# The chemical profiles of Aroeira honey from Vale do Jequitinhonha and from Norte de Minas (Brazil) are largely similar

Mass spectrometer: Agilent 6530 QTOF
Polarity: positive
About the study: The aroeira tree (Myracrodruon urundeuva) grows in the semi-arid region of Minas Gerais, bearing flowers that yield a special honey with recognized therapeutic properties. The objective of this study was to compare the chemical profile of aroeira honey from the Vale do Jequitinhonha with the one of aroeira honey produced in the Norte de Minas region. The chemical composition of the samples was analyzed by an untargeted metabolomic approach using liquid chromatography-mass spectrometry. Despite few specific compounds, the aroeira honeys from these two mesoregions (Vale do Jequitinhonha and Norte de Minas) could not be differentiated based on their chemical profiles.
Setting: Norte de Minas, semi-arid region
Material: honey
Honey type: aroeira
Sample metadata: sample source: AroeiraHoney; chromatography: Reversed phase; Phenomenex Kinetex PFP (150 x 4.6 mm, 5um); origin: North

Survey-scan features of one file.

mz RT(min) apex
265.025 7.34 1.8e3
266.182 7.34 1.6e3
207.032 7.34 1.1e3
131.050 7.34 1.1e3
292.119 7.34 1.1e3
111.061 7.35 3.5e3
117.058 7.35 2.3e3
124.075 7.35 2.1e3
146.061 7.35 1.1e3
101.040 7.36 3.8e3
167.050 7.36 3.5e3
449.166 7.36 3.1e3
123.060 7.36 1.8e3
132.083 7.36 1.3e3
313.123 7.36 1.2e3
190.089 7.36 1.1e3
359.133 7.36 1.1e3
109.045 7.37 2.5e3
391.284 7.37 1.6e3
215.089 7.37 1.8e3
328.138 7.37 1.2e3
509.177 7.38 1.4e3
311.137 7.38 1.4e3
120.954 7.39 1.9e3
185.111 7.39 1.7e3
112.956 7.39 1.7e3
130.087 7.39 1.4e3
233.137 7.39 1.2e3
289.125 7.39 1.2e3
128.950 7.40 2.0e3
138.965 7.40 1.5e3
129.103 7.41 1.4e3
190.086 7.41 1.3e3
105.034 7.41 1.2e3
114.066 7.42 1.3e3
216.980 7.42 1.1e3
428.182 7.42 4.3e3
128.144 7.42 2.8e3
149.059 7.42 2.4e3
160.110 7.42 1.5e3
173.108 7.42 1.5e3
166.958 7.42 1.4e3
268.119 7.42 1.3e3
334.140 7.42 1.2e3
329.124 7.42 1.1e3
258.170 7.44 2.2e3
328.141 7.44 1.1e3
310.093 7.44 1.1e3
309.123 7.45 1.3e3
154.050 7.46 1.9e3
265.023 7.46 1.6e3
179.070 7.46 1.1e3
417.163 7.47 1.9e3
174.990 7.47 1.2e3
292.119 7.47 1.2e3
130.065 7.48 4.4e3
176.108 7.48 2.9e3
159.067 7.48 2.1e3
150.113 7.48 1.6e3
110.070 7.48 1.7e3
194.119 7.48 1.2e3
217.107 7.49 2.7e3
223.066 7.49 1.4e3
219.048 7.49 1.3e3
273.185 7.49 1.2e3
152.905 7.50 1.4e3
425.197 7.50 1.1e3
174.148 7.51 2.1e3
313.178 7.51 1.1e3
317.119 7.51 1.1e3
441.298 7.52 1.3e3
174.992 7.52 1.3e3
337.089 7.52 1.3e3
127.007 7.52 1.3e3
293.172 7.53 1.9e3
300.181 7.53 2.0e3
351.080 7.53 1.4e3
197.078 7.54 2.5e3
146.060 7.54 2.1e3
124.992 7.54 1.6e3
193.931 7.54 1.3e3
116.072 7.54 1.1e3
322.201 7.55 1.7e3
115.076 7.55 1.4e3
152.985 7.55 1.1e3
317.115 7.56 1.5e3
313.128 7.57 3.1e3
240.942 7.57 3.0e3
373.186 7.57 2.6e3
165.055 7.57 1.2e3
173.107 7.57 1.2e3
128.072 7.58 1.5e3
279.159 7.58 1.4e3
140.959 7.58 1.4e3
309.126 7.58 1.3e3
545.127 7.58 1.2e3
329.120 7.58 1.1e3
309.097 7.58 3.1e3
137.060 7.58 1.9e3
943.991 7.58 1.8e3
